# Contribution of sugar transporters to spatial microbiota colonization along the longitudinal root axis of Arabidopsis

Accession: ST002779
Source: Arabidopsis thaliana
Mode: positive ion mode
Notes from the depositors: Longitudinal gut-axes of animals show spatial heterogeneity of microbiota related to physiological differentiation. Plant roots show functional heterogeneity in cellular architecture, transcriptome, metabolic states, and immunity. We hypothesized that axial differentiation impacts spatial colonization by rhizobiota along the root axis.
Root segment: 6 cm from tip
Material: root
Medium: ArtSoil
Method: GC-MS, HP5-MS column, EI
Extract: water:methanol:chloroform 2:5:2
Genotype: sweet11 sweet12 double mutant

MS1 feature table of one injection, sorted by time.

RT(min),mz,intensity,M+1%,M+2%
13.25,135.0,3.0e3,-,-
13.25,159.0,2.8e3,-,-
13.25,212.0,2.7e3,-,-
13.25,201.0,2.7e3,-,-
13.25,257.1,2.1e3,-,-
13.25,213.0,1.9e3,-,-
13.25,83.0,1.9e3,-,-
13.25,272.1,1.7e3,-,-
13.25,86.0,1.7e3,-,-
13.25,144.0,1.6e3,-,-
13.26,190.1,1.4e4,-,-
13.26,188.1,1.3e4,-,-
13.26,344.2,1.1e4,-,-
13.26,211.1,8.6e3,-,-
13.26,139.0,8.3e3,-,-
13.26,345.2,7.7e3,-,-
13.26,306.1,7.4e3,-,-
13.26,329.1,7.3e3,36,28
13.26,101.0,7.3e3,-,-
13.26,100.0,7.0e3,-,-
13.26,301.1,6.9e3,30,22
13.26,113.0,6.7e3,-,-
13.26,116.0,6.3e3,-,-
13.26,132.0,6.1e3,-,-
13.26,245.1,5.9e3,-,-
13.26,419.2,5.4e3,33,20
13.26,200.1,5.0e3,-,-
13.26,158.0,4.8e3,-,-
13.26,89.0,4.6e3,-,-
13.26,214.0,4.1e3,-,-
13.26,434.2,3.8e3,35,21
13.26,288.1,3.4e3,-,-
13.26,163.0,3.4e3,20,-
13.26,260.1,3.4e3,-,-
13.26,145.0,3.3e3,-,-
13.26,271.2,3.1e3,-,-
13.26,112.0,3.1e3,-,-
13.26,255.1,3.1e3,-,-
13.26,171.0,2.9e3,-,-
13.26,177.0,2.8e3,-,-
13.26,246.1,2.7e3,-,-
13.26,84.0,2.7e3,-,-
13.26,347.1,2.6e3,32,21
13.26,102.0,2.5e3,-,-
13.26,140.0,2.4e3,-,-
13.26,187.0,2.2e3,-,-
13.26,160.0,2.0e3,-,-
13.26,71.1,1.9e3,-,-
13.26,99.0,1.7e3,-,-
13.26,130.0,1.2e4,-,-
13.26,422.2,6.8e3,39,20
13.26,72.1,6.8e3,-,-
13.26,291.1,6.6e3,-,-
13.26,244.1,6.3e3,-,-
13.26,175.0,4.4e3,-,-
13.26,161.0,2.9e3,-,-
13.26,215.0,2.6e3,-,-
13.26,292.1,2.5e3,-,-
13.26,395.2,2.4e3,43,-
13.26,142.0,2.3e3,-,-
13.26,61.0,2.3e3,-,-
13.26,87.0,2.1e3,-,-
13.26,151.0,2.1e3,-,-
13.26,170.0,1.7e3,-,-
13.28,186.0,3.6e3,-,-
13.28,174.1,6.5e3,-,-
13.31,355.0,1.7e3,-,-
13.37,271.1,2.7e3,-,-
13.38,295.1,8.0e3,34,14
13.39,279.0,2.2e3,-,-
13.41,146.1,1.9e3,-,-
13.42,205.1,4.4e3,24,-
13.42,217.0,4.3e3,-,-
13.43,116.1,1.0e4,-,-
13.43,101.0,3.6e3,-,-
13.43,86.9,1.6e3,-,-
13.43,103.0,6.0e3,-,-
13.43,161.1,4.7e3,17,-
13.43,88.0,1.8e3,-,-
13.46,297.1,1.7e3,26,-
13.48,349.1,6.9e3,29,14
13.49,259.1,8.3e3,24,15
13.50,174.0,2.8e3,-,-
13.51,188.1,8.8e3,-,-
13.51,187.1,8.4e3,-,-
13.51,99.0,6.9e3,-,-
13.51,198.0,3.3e3,-,-
13.51,214.0,3.0e3,-,-
13.51,242.1,2.2e3,-,-
13.51,111.0,2.0e3,-,-
13.51,185.0,1.8e3,-,-
13.51,341.1,1.2e4,33,16
13.51,213.0,2.5e3,-,-
13.51,226.0,2.4e3,-,-
13.51,355.0,1.7e3,-,-
13.51,270.1,2.1e3,-,-
13.51,199.0,1.7e3,-,-
13.52,189.0,8.7e3,-,-
13.52,294.1,3.2e3,27,12
13.52,307.1,9.8e3,29,18
13.52,334.1,9.2e3,-,-
13.52,293.1,7.1e3,-,-
13.52,191.0,5.7e3,-,-
13.52,335.1,4.5e3,28,-
13.52,305.1,4.1e3,-,-
13.52,322.1,2.9e3,27,18
13.52,277.1,2.8e3,-,-
13.52,190.0,2.4e3,-,-
13.52,394.2,1.2e4,36,18
13.52,319.1,1.0e4,31,16
13.52,117.0,1.0e4,-,-
13.52,393.2,4.0e3,-,-
13.52,192.0,1.6e3,-,-
13.52,306.1,2.6e3,-,-
13.52,421.1,2.6e3,31,-
13.52,511.3,2.4e3,54,-
13.53,315.1,7.2e3,32,-
13.53,370.1,4.6e3,30,21
13.53,256.0,3.1e3,-,-
13.53,387.1,2.7e3,37,-
13.53,328.0,2.4e3,-,-
13.53,373.1,1.8e3,31,21
13.53,211.0,5.1e3,-,-
13.53,445.2,4.9e3,39,29
13.53,241.0,1.8e3,-,-
13.55,172.0,4.9e3,-,-
13.55,86.0,3.1e3,-,-
13.55,87.0,2.2e3,-,-
13.56,273.1,1.1e4,30,16
13.56,83.0,6.5e3,-,-
13.56,84.0,6.2e3,-,-
13.56,173.1,5.6e3,-,-
13.56,140.0,5.5e3,-,-
13.56,302.1,4.8e3,-,-
13.56,112.0,4.2e3,-,-
13.56,202.1,2.7e3,-,-
13.56,98.0,2.6e3,-,-
13.56,70.0,2.4e3,-,-
13.56,214.0,2.4e3,-,-
13.56,200.0,2.1e3,-,-
13.56,329.1,1.9e3,-,-
13.56,212.0,1.9e3,-,-
13.56,204.1,1.5e4,-,-
13.56,230.1,1.4e4,-,-
13.56,301.1,1.3e4,-,-
13.56,362.2,1.3e4,28,17
13.56,116.0,1.3e4,-,-
13.56,130.0,1.2e4,-,-
13.56,115.1,1.1e4,-,-
13.56,142.0,1.1e4,-,-
13.56,132.0,1.1e4,-,-
13.56,188.1,9.9e3,-,-
13.56,216.1,9.0e3,-,-
13.56,228.1,9.0e3,-,-
13.56,72.1,8.6e3,-,-
13.56,244.1,7.6e3,-,-
13.56,146.1,7.0e3,-,-
13.56,291.1,6.7e3,-,-
13.56,144.0,4.3e3,-,-
13.56,61.0,3.1e3,-,-
13.56,213.0,2.9e3,-,-
13.56,303.1,2.6e3,-,-
13.56,118.0,2.3e3,-,-
13.56,90.0,2.0e3,-,-
13.56,160.0,1.8e3,-,-
13.56,101.0,7.6e3,-,-
13.56,344.2,7.6e3,-,-
13.56,113.0,6.8e3,-,-
13.56,272.1,6.1e3,-,-
13.56,154.1,5.7e3,-,-
13.56,102.0,3.8e3,-,-
13.56,174.0,3.1e3,-,-
13.56,141.0,2.6e3,-,-
13.56,183.0,2.4e3,-,-
13.56,167.0,2.3e3,-,-
13.56,161.0,1.8e3,-,-
13.56,162.0,1.8e3,-,-
13.57,105.0,2.2e3,-,-
13.57,239.0,1.7e3,-,-
13.57,135.0,3.6e3,-,-
13.57,119.0,3.4e3,-,-
13.57,111.0,2.0e3,-,-
13.57,243.1,1.0e4,-,-
13.57,231.1,8.0e3,-,-
13.57,258.1,7.4e3,-,-
13.57,317.1,5.2e3,-,-
13.57,159.0,4.7e3,-,-
13.57,319.1,4.5e3,36,17
13.57,177.0,3.2e3,-,-
13.57,89.0,3.1e3,-,-
13.57,153.0,2.6e3,-,-
13.57,81.0,2.5e3,-,-
13.57,175.0,2.5e3,-,-
13.57,85.0,2.4e3,-,-
13.57,270.1,1.9e3,-,-
13.57,71.0,1.7e3,-,-
13.58,169.1,1.2e4,20,-
13.58,143.0,9.4e3,-,-
13.58,331.1,6.4e3,31,-
13.58,221.1,6.3e3,-,-
